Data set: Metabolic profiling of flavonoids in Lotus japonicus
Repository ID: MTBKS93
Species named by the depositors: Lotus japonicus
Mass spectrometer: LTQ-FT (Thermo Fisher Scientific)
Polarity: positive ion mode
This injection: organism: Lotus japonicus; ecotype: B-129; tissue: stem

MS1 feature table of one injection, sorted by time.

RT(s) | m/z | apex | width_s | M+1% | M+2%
3005 | 612.5093 | 3.6e4 | 10 | 22 | -
3005 | 507.4291 | 2.9e4 | 24 | - | -
3005 | 524.4558 | 2.5e4 | 12 | 47 | -
3005 | 568.4832 | 2.4e4 | 12 | - | -
3005 | 742.6098 | 2.3e4 | 9 | - | -
3005 | 283.1766 | 2.2e4 | 11 | - | -
3005 | 772.6204 | 2.1e4 | 12 | - | -
3006 | 380.0350 | 1.3e5 | 6 | - | -
3006 | 282.2809 | 1.3e5 | 5 | 16 | -
3006 | 260.1154 | 5.0e4 | 9 | - | -
3006 | 565.4716 | 3.0e4 | 26 | - | -
3007 | 554.4665 | 2.3e4 | 13 | - | -
3008 | 529.4110 | 7.3e4 | 21 | 28 | -
3008 | 617.4638 | 6.2e4 | 14 | 30 | -
3008 | 631.4799 | 5.5e4 | 18 | - | -
3008 | 573.4376 | 5.0e4 | 18 | - | -
3008 | 733.5487 | 4.7e4 | 13 | 55 | -
3008 | 689.5221 | 4.1e4 | 17 | - | -
3008 | 711.5670 | 3.5e4 | 12 | - | -
3008 | 791.5912 | 3.4e4 | 20 | - | -
3008 | 719.5332 | 3.1e4 | 18 | 50 | -
3008 | 703.5383 | 3.1e4 | 19 | - | -
3008 | 623.5140 | 3.0e4 | 23 | - | -
3008 | 653.5245 | 3.0e4 | 22 | - | -
3008 | 747.5652 | 2.9e4 | 14 | - | -
3008 | 595.4820 | 2.8e4 | 26 | - | -
3008 | 575.3957 | 2.5e4 | 19 | - | -
3008 | 667.5407 | 2.5e4 | 25 | - | -
3008 | 609.4984 | 2.2e4 | 18 | - | -
3010 | 587.4537 | 6.5e4 | 21 | 41 | -
3010 | 603.4275 | 3.5e4 | 18 | - | -
3010 | 777.5759 | 3.3e4 | 21 | - | -
3010 | 705.4965 | 2.4e4 | 20 | - | -
3010 | 677.4646 | 2.3e4 | 13 | - | -
3011 | 559.4215 | 4.5e4 | 16 | 32 | -
3011 | 284.1115 | 3.8e4 | 5 | - | -
3012 | 675.5066 | 5.5e4 | 19 | 45 | -
3012 | 607.2693 | 2.1e4 | 24 | - | -
3013 | 633.4382 | 3.3e4 | 19 | - | -
3015 | 609.2850 | 1.3e5 | 17 | - | -
